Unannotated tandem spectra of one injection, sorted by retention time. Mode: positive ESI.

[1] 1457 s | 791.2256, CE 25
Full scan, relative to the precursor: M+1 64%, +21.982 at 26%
strong (>30%): 791.2233 789.2064 213.0545 121.0278
medium (5-30%): 758.8449 697.1829 650.4075 468.9510 381.7906 294.7773 254.8382 248.9038 139.8795 108.0748

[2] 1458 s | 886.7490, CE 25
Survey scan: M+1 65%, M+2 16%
strong (>30%): 884.2512 749.2401 627.7422 484.3949 476.1243 334.0566 277.3185 243.8198 213.0549 203.1497 130.0851 121.0271 100.9584

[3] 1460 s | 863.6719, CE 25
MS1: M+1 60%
strong (>30%): 863.6705
weak (<5%): 395.2191 392.8223 358.3833 321.9737 203.7995 165.8200

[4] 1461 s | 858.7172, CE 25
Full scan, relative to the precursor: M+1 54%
strong (>30%): 847.8363 839.4067 803.8782 705.5604 569.7628 372.9273 351.1514 341.0681 262.7649 243.1508 153.1596 135.8383 129.9852

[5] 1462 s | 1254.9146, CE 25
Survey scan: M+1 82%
strong (>30%): 1129.8903 1111.0372 1055.4329 804.2618 668.9973 584.6652 535.2994 529.8208 453.2858 409.2984 287.2234 265.2437 156.1303

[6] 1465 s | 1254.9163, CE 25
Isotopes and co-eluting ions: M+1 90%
strong (>30%): 1159.3759 1129.9298 853.6674 753.1304 693.0136 545.4180 428.8727 304.9690

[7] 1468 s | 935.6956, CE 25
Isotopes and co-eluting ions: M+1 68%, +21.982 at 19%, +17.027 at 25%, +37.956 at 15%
strong (>30%): 627.4592 291.2311 263.1997
medium (5-30%): 935.6931 655.4901 347.2568 319.2254
weak (<5%): 329.2464 235.1682 165.1266

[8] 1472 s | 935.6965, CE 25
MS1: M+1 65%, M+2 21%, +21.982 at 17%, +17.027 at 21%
strong (>30%): 935.6934 627.4592 291.2310 263.1997
medium (5-30%): 655.4902 347.2570 319.2255
weak (<5%): 235.1676 165.1264

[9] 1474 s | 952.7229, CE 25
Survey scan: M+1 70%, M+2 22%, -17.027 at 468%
strong (>30%): 935.6899 865.6862 627.4571 291.2312 263.1997
medium (5-30%): 867.6784 866.6923 655.4830 640.9229 632.4415 347.2600 248.7951 121.0605 110.1455

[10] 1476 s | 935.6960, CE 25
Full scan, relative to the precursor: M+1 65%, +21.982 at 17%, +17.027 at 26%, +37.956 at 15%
strong (>30%): 935.6931 627.4592 291.2310 263.1997
medium (5-30%): 655.4901 347.2569 319.2256
weak (<5%): 329.2461 235.1685 165.1266

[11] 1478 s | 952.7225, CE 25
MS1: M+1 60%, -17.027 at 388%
strong (>30%): 935.7012 866.6821 865.6791 627.4578 291.2290 263.1987
medium (5-30%): 844.2360 740.0370 600.6282 462.9792 377.7604 280.7164 278.7267 104.0713

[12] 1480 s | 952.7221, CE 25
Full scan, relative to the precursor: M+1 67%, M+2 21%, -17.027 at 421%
strong (>30%): 935.6957 866.6874 865.6899 627.4688 291.2299
medium (5-30%): 620.4601 397.6673 362.6795 305.3744 205.8104 106.0335

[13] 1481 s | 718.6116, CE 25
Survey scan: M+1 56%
strong (>30%): 718.6110
medium (5-30%): 699.1745 650.2250 643.4971 612.2585 513.4785 484.9799 468.2621 365.0619 277.2881 272.2545 138.0138 105.9730 104.1021

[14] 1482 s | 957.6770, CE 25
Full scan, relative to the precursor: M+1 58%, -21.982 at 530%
strong (>30%): 957.6764
medium (5-30%): 649.4432
weak (<5%): 927.2740 677.4734 650.4493 580.9861 515.1956 510.1956 358.3190 338.6974 317.3441 220.0234

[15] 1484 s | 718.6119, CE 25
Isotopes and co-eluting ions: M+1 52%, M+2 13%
strong (>30%): 718.6086 647.4681 538.4713 212.7555 183.0620 142.9530 126.9120

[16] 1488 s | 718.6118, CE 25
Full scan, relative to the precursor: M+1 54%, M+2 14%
strong (>30%): 718.6199 511.0369 498.4087 365.8821 266.7667 260.8817 213.2654 188.8685 167.9501 122.0329 116.0481 103.0017

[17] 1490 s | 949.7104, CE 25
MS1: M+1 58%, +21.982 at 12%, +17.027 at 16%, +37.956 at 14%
strong (>30%): 949.7083 291.2308 277.2149
medium (5-30%): 655.4933 641.4710 347.2555 333.2418 305.2465 292.2319 263.1978
weak (<5%): 590.9937 563.8981 303.8440 286.9089

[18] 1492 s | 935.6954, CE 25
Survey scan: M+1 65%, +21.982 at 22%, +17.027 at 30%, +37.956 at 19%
strong (>30%): 627.4589 291.2307 263.1994
medium (5-30%): 935.6870 655.4896 347.2569 319.2262
weak (<5%): 845.0593 836.1415 695.2294 275.8770 181.2351 159.1463 105.8541

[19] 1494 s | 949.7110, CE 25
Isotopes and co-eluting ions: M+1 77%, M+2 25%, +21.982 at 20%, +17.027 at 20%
strong (>30%): 949.7095 291.2309 277.2155
medium (5-30%): 655.4900 641.4754 347.2564
weak (<5%): 642.4669 333.2408 305.2468 292.2351 235.1677

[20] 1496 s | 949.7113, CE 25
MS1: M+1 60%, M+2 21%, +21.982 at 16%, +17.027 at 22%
strong (>30%): 949.7071 641.4738 291.2309 277.2151
medium (5-30%): 655.4901 347.2574 333.2401
weak (<5%): 329.2437 292.2329 165.1264

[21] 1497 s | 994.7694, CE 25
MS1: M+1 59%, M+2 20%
strong (>30%): 884.6689 699.3655 668.2117 472.5260 403.1244 378.8856 355.2455 328.8513 328.7382 173.9277 139.9807 129.9305 122.8885

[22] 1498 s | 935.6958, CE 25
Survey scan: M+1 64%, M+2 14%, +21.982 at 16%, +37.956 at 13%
strong (>30%): 291.2308
medium (5-30%): 935.6876 655.4918 627.4594 347.2579 319.2253 263.1996
weak (<5%): 701.2567 670.1282 513.5386 140.1624 128.1559 112.9977 108.9025

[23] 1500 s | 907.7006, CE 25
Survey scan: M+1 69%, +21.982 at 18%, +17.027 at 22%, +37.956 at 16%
strong (>30%): 907.6962 599.4660 291.2310 263.1996
medium (5-30%): 655.4869 627.5103 347.2567 319.2268 184.1188
weak (<5%): 528.0064 472.7716 333.2580 328.8424 128.1361

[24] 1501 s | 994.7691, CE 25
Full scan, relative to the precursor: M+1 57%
strong (>30%): 523.5368 445.7557 347.3070 325.7896 310.7420 291.2308 277.8320 172.1667 159.1297 154.9635

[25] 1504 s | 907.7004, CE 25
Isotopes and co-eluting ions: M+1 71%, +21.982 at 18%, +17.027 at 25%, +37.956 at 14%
strong (>30%): 907.6990 599.4637 291.2309
medium (5-30%): 655.4887 627.5105 347.2563 289.2138 263.1993
weak (<5%): 837.8152 673.4496 333.1438 211.8226 202.0091 143.1237

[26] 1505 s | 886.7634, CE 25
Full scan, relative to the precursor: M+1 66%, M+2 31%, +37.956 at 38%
strong (>30%): 884.2545 803.4802 429.8937 278.2528 213.0538 189.1667 149.1322 121.0276 112.0624
medium (5-30%): 692.3793 252.2940 177.9701

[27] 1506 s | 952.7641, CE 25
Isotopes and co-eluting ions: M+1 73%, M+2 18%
strong (>30%): 292.2340 291.2305
medium (5-30%): 950.7177 934.7027 933.7094 907.6976 656.4890 655.4888 642.4781 625.4775 599.4636 347.2555 278.2187 277.2151

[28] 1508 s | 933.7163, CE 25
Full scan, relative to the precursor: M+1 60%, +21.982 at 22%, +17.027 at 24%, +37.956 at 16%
strong (>30%): 933.7124 625.4803 291.2309
medium (5-30%): 655.4905 347.2573
weak (<5%): 329.2454 289.2140 235.1685 165.1261

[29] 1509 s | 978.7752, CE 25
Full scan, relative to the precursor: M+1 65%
strong (>30%): 933.7131 625.4809 291.2310
medium (5-30%): 827.2911 698.3697 655.4899 629.3514 514.4611 507.2319 446.1982 365.2673 347.2553 279.2894 213.0537

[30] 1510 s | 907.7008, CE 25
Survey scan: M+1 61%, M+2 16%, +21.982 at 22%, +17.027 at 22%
strong (>30%): 907.6968 599.4658 291.2307
medium (5-30%): 854.7863 789.7326 613.5606 541.2708 525.9350 419.4353 372.2197 347.2556 263.1998 181.9365

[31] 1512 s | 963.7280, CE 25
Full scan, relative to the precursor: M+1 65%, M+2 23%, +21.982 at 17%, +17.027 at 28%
strong (>30%): 655.4905 291.2312
medium (5-30%): 963.7259 347.2571
weak (<5%): 329.2466 235.1685 165.1267

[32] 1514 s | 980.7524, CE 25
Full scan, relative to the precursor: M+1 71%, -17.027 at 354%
strong (>30%): 933.7172 625.4811 291.2315
medium (5-30%): 950.6561 934.7245 902.2416 828.1161 694.1110 655.4855 626.4897 622.0967 347.2554 292.2323 190.0412

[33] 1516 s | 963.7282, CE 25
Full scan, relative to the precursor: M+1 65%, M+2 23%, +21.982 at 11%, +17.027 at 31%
strong (>30%): 655.4911 291.2314
medium (5-30%): 963.7263 347.2574
weak (<5%): 329.2467 235.1687 165.1267

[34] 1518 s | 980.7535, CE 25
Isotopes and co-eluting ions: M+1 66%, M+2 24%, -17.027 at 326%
strong (>30%): 933.7027 781.4523 689.8802 625.4868 498.7069 417.7652 364.9156 347.2585 327.8826 320.9884 291.2295 182.8552 166.1044 159.8524

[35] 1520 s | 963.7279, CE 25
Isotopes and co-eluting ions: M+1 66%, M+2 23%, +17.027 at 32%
strong (>30%): 655.4909 291.2312
medium (5-30%): 963.7260 347.2572
weak (<5%): 329.2464 235.1687 165.1268

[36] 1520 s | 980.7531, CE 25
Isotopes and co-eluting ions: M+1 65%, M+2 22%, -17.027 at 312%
strong (>30%): 471.2234 420.4052 408.3612 307.2266 291.2400 148.8580
medium (5-30%): 564.0407 549.6988 451.1374 444.1738 189.8396 128.1029 112.1503

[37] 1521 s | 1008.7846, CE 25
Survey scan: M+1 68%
strong (>30%): 963.7255 655.4883 291.2299
medium (5-30%): 1006.6786 894.8982 815.0312 633.8244 543.0012 425.6706 347.2570 335.6848 239.1281 107.9281

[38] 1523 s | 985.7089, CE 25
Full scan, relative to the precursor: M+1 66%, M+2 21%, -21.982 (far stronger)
strong (>30%): 985.7087
medium (5-30%): 677.4727
weak (<5%): 966.7343 655.4901 347.2569 331.2227 292.2345 291.2305

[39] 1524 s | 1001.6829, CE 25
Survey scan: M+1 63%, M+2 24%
strong (>30%): 1001.6822
weak (<5%): 291.2399

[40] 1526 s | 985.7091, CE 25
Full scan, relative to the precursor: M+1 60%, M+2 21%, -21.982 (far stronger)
strong (>30%): 985.7083
medium (5-30%): 677.4724
weak (<5%): 655.4905 347.2567 331.2229 291.2310

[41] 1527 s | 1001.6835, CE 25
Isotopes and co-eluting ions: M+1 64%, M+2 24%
strong (>30%): 1001.6812
weak (<5%): 999.7236

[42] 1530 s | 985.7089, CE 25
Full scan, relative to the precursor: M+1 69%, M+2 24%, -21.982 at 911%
strong (>30%): 985.7089
medium (5-30%): 677.4724
weak (<5%): 655.4893 347.2567 331.2235 291.2312

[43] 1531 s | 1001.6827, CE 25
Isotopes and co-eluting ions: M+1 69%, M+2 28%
strong (>30%): 1001.6799
medium (5-30%): 999.7222
weak (<5%): 692.4957 691.4850 677.4753 291.2324 111.0801

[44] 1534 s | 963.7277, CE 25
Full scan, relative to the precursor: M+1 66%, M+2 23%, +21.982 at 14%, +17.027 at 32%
strong (>30%): 655.4908 291.2311
medium (5-30%): 963.7255 347.2571
weak (<5%): 329.2463 235.1687 165.1266

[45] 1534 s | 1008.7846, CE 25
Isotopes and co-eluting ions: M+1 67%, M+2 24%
strong (>30%): 963.7245 655.4907 291.2495 291.2243
medium (5-30%): 783.5473 769.0433 695.2239 599.1570 347.2520 260.8593 255.9708 180.1942 145.1625 144.8754

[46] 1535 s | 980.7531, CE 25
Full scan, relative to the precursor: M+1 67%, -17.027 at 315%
strong (>30%): 978.7452 977.7419 305.2469 292.2346 291.2314
medium (5-30%): 980.7516 670.5101 669.5069 656.4948 655.4906 361.2730 347.2576 306.2502
weak (<5%): 671.5147

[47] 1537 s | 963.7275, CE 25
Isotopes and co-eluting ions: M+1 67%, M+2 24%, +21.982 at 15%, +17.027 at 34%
strong (>30%): 655.4902 291.2309
medium (5-30%): 963.7248 347.2569
weak (<5%): 329.2458 235.1685 165.1266

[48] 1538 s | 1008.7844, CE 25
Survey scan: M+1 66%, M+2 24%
strong (>30%): 963.7276 655.4878 347.2572 291.2280
medium (5-30%): 762.3755 655.5821 521.6841 471.1450 449.4782 432.6925 226.8952 221.8492 209.0020 154.0195

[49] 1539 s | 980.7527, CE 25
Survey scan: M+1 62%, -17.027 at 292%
strong (>30%): 978.7443 306.2499 305.2466 292.2343 291.2310
medium (5-30%): 980.7525 977.7402 670.5093 669.5060 656.4940 655.4905 361.2729 348.2615 347.2568

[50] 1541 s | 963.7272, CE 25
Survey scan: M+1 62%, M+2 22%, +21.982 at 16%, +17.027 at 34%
strong (>30%): 655.4904 291.2310
medium (5-30%): 963.7251 347.2569
weak (<5%): 329.2463 235.1684 165.1267

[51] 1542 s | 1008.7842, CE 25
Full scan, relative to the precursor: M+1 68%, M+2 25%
strong (>30%): 963.7249 655.4896 291.2250
medium (5-30%): 961.2620 924.4249 803.0958 585.1142 523.3047 489.3070 486.1205 347.2574 215.8467 188.2175 117.8969

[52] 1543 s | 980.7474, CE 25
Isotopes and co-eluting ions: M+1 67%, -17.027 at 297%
strong (>30%): 978.7444 306.2500 305.2466 292.2343 291.2310
medium (5-30%): 980.7488 935.7303 670.5093 669.5054 656.4939 655.4896 627.4960 361.2731 347.2570

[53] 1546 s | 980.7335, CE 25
strong (>30%): 978.7434 935.7300 305.2463 291.2307
medium (5-30%): 670.5093 669.5073 656.4932 655.4897 627.4962 347.2565 306.2498 292.2342
weak (<5%): 980.7417 348.2598

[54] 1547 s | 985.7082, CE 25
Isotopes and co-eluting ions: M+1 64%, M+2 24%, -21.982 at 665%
strong (>30%): 985.7081
medium (5-30%): 677.4719
weak (<5%): 938.7399 655.4896 630.5099 409.1068 347.2545 331.2220 293.2357 292.2336 291.2293

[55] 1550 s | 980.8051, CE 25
strong (>30%): 978.7445 935.7290 627.4955 291.2305
medium (5-30%): 670.5091 656.4963 655.4879 347.2566 306.2497 305.2461 292.2341
weak (<5%): 669.5049 348.2560 307.2445

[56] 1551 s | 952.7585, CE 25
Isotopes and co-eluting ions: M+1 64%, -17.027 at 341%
strong (>30%): 935.7312 627.4947 291.2306
medium (5-30%): 727.8875 655.4977 590.4429 579.9814 565.5198 530.9825 347.2578 331.1038 220.9532 185.9209 117.9745

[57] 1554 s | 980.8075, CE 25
strong (>30%): 978.7427 935.7302 627.4967 291.2308
medium (5-30%): 670.5096 655.4897 347.2575 306.2500 305.2464 292.2339
weak (<5%): 669.5168 656.4941 165.1281 103.9699

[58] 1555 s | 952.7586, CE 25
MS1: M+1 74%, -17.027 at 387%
strong (>30%): 305.2462 291.2318
medium (5-30%): 950.7545 935.7355 627.4978 556.7323 433.5180 306.2502 258.8690 245.0472 172.9922 170.9642 128.9684 112.8634

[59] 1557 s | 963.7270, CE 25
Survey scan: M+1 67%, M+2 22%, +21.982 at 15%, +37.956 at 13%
strong (>30%): 655.4902 291.2310
medium (5-30%): 963.7248 347.2570
weak (<5%): 329.2464 235.1685 165.1267

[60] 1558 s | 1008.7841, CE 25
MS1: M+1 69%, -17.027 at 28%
strong (>30%): 1006.7760 306.2499 305.2464
medium (5-30%): 1008.7815 963.7217 684.5232 655.4920 361.2743 307.2533 291.2299
weak (<5%): 514.9008 389.0932 362.2755 112.9660

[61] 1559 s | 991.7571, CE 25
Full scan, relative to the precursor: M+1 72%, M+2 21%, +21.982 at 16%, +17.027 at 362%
strong (>30%): 991.7566 683.5211 319.2619 291.2309
medium (5-30%): 655.4899 375.2878 347.2565
weak (<5%): 329.2464 305.2471 165.1272

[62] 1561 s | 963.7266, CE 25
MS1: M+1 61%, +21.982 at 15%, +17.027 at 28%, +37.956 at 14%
strong (>30%): 655.4901 291.2310
medium (5-30%): 963.7249 347.2567
weak (<5%): 329.2465 235.1687 165.1263

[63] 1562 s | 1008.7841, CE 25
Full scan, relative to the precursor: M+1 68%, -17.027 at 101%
strong (>30%): 1006.7745 306.2493 305.2465
medium (5-30%): 1008.7856 931.3589 684.5264 683.5195 655.4972 362.2759 361.2719 291.2320
weak (<5%): 287.6883 224.9944 152.8642

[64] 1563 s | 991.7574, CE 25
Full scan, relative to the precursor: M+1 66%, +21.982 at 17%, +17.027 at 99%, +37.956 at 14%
strong (>30%): 991.7562 683.5211 319.2620 291.2310
medium (5-30%): 655.4897 375.2878 347.2568
weak (<5%): 357.2770 329.2460 305.2477 235.1688 165.1263

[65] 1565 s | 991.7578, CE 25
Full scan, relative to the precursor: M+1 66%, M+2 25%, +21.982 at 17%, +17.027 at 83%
strong (>30%): 991.7571 683.5215 319.2620 291.2309
medium (5-30%): 655.4905 375.2878 347.2569
weak (<5%): 989.7075 973.7410 357.2778 165.1266

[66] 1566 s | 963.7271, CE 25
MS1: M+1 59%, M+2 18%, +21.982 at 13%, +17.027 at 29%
strong (>30%): 655.4901 291.2309
medium (5-30%): 963.7249 347.2566
weak (<5%): 235.1673

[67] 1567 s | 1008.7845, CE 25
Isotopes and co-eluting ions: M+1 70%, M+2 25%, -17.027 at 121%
strong (>30%): 1006.7776 306.2495 305.2465 291.2303
medium (5-30%): 840.2105 836.2545 800.2527 684.5137 660.1320 462.2740 459.5353 361.2764 304.0866 257.1602

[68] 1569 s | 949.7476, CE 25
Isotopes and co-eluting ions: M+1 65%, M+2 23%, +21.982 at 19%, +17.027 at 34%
strong (>30%): 949.7455 641.5115 291.2310
medium (5-30%): 655.4908 643.5264 347.2570 289.2151 277.2516
weak (<5%): 931.7305 653.4738 365.2675 345.2405 329.2470 165.1265

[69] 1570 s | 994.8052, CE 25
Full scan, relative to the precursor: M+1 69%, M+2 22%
strong (>30%): 992.7593 684.5247 320.2654 319.2622 292.2341 291.2311
medium (5-30%): 949.7435 683.5204 656.4952 655.4878 376.2895 375.2870 348.2592 347.2573

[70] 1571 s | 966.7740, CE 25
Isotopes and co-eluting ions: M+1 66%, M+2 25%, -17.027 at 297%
strong (>30%): 656.4938 292.2342 291.2309
medium (5-30%): 964.7267 657.4984 655.4906 348.2605 347.2572
weak (<5%): 293.2388 235.1695 165.1271

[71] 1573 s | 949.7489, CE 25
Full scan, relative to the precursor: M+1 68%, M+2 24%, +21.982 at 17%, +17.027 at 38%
strong (>30%): 949.7460 641.5115 291.2310
medium (5-30%): 655.4900 643.5273 347.2570 345.2415 289.2153 277.2516
weak (<5%): 653.4731 373.3094 329.2463 261.2197 165.1266

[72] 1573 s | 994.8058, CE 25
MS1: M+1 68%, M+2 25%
strong (>30%): 949.7448 320.2658 319.2622 292.2345 291.2307
medium (5-30%): 992.7661 684.5236 683.5133 656.4864 655.4899 641.5113 376.2905 348.2608 347.2567

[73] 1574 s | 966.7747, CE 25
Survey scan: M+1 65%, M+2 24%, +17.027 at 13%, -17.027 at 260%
strong (>30%): 656.4929 292.2340 291.2307
medium (5-30%): 964.7264 657.4933 655.4891 348.2603 347.2564 293.2363
weak (<5%): 658.4971 329.2452 235.1666 165.1266

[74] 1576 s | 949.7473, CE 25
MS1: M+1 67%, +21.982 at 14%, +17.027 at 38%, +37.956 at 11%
strong (>30%): 949.7462 641.5114 291.2309
medium (5-30%): 655.4897 643.5262 347.2568 289.2151 277.2518
weak (<5%): 931.7357 653.4737 373.3087 345.2406 329.2462 165.1268

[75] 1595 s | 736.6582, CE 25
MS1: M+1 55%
strong (>30%): 736.6591 149.0957
medium (5-30%): 431.3431 202.8715 157.8207 133.9729 125.8474 121.8932 107.8491

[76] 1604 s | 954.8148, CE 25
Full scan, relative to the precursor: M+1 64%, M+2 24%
strong (>30%): 291.2308
medium (5-30%): 952.7610 951.7600 909.7496 656.4918 655.4915 644.5281 643.5261 629.5092 627.4958 601.5172 347.2568 292.2341
weak (<5%): 348.2603

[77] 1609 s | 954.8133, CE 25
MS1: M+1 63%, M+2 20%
strong (>30%): 909.7524 292.2342 291.2310
medium (5-30%): 952.7618 656.4897 644.5294 643.5281 629.5090 627.4944 601.5175 348.2607 347.2570
weak (<5%): 951.7726 293.2371

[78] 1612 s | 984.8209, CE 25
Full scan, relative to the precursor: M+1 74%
strong (>30%): 291.2314
medium (5-30%): 939.7483 938.7373 937.7417 697.7310 655.4877 649.4096 631.5236 629.5008 347.2590 345.1429 262.8177 216.9380 209.8807

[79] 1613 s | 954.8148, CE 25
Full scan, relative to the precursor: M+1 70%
strong (>30%): 909.7527 292.2349 291.2305
medium (5-30%): 952.7620 656.4944 644.5281 643.5393 629.5125 627.4918 625.4816 601.5159 348.2599 347.2593 293.2408

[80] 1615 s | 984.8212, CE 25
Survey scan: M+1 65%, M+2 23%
strong (>30%): 939.7589 291.2307
medium (5-30%): 655.4922 631.5256 629.5228 523.2303 422.8161 395.8634 375.3105 353.2840 279.3394 201.1715 164.9464 157.8506

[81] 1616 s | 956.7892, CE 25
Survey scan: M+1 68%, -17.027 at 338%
strong (>30%): 910.7435 909.7500 631.5180 601.5185 291.2304
medium (5-30%): 937.7433 642.4765 602.5301 561.5879 482.2137 477.3068 347.2611 171.1402 157.8397

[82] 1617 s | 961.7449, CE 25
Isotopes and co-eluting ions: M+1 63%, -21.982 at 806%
strong (>30%): 961.7440
medium (5-30%): 653.5082 106.8604
weak (<5%): 959.7235 942.7678 678.4775 677.4725 654.5146 631.5250 347.2559 331.2216 292.2349 291.2303 106.9715

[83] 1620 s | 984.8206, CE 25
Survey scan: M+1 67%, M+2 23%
strong (>30%): 939.7648 631.5278 291.2297
medium (5-30%): 946.8611 902.6819 695.6722 655.4883 501.2093 397.0882 347.2588 339.9248 338.0707 246.8725 203.7838

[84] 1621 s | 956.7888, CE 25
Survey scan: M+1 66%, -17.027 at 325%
strong (>30%): 954.7715 909.7484 306.2486 305.2442 291.2324
medium (5-30%): 629.5193 601.5195 385.0712 292.2322 272.7844 247.1874 204.1119 112.0292 104.0329

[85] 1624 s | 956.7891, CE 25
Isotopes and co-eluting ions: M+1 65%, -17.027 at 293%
strong (>30%): 954.7850 629.5119 306.2504 305.2464 292.2344 291.2304
medium (5-30%): 911.7758 910.7541 909.7587 670.5105 646.5440 632.5273 603.5398 347.2589

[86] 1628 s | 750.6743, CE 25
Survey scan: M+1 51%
strong (>30%): 750.6721 277.2281
medium (5-30%): 729.0523 710.7161 223.8419 164.9816 119.8955 115.0517

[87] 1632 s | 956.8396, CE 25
strong (>30%): 954.7811 911.7662 629.5096 603.5311 291.2307
medium (5-30%): 656.5021 646.5474 645.5439 631.5251 627.4962 347.2573 306.2495 305.2454 292.2343

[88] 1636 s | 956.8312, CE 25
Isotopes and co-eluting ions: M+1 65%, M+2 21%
strong (>30%): 911.7672 603.5335 291.2309
medium (5-30%): 954.7835 656.4938 646.5458 631.5277 629.5085 627.4959 347.2576 306.2483 305.2465 292.2341
weak (<5%): 907.3737

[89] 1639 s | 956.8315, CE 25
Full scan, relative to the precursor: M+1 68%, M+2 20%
strong (>30%): 911.7654 603.5328 291.2308
medium (5-30%): 954.7756 778.0088 646.5466 631.5264 629.5104 627.4938 347.2578 306.2502 305.2442 292.2331 275.1432

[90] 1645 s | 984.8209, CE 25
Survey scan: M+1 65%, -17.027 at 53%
strong (>30%): 939.6570 840.5720 743.8157 586.1154 578.0121 482.8911 378.7041 298.8691 291.2307 268.7086 199.7975 187.9489 136.0139 123.9406

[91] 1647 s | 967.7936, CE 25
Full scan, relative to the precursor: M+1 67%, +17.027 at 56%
strong (>30%): 659.5579 291.2310
medium (5-30%): 967.7930 655.4901 347.2567 319.2622
weak (<5%): 329.2460 292.2332 235.1671

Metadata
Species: Hevea pauciflora
Instrument: Thermo LTQ XL
Material: latex
Method: positive mode, reversed phase C18
This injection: species: H. pauciflora; chromatography: Reversed phase; CERI L-column3 C18 Metal-Free column (100 x 2mm, 2µm); sample source: Latex
Study: Comprehensive lipidomic analysis of six Hevea species and varieties related to latex biosynthesis
Repository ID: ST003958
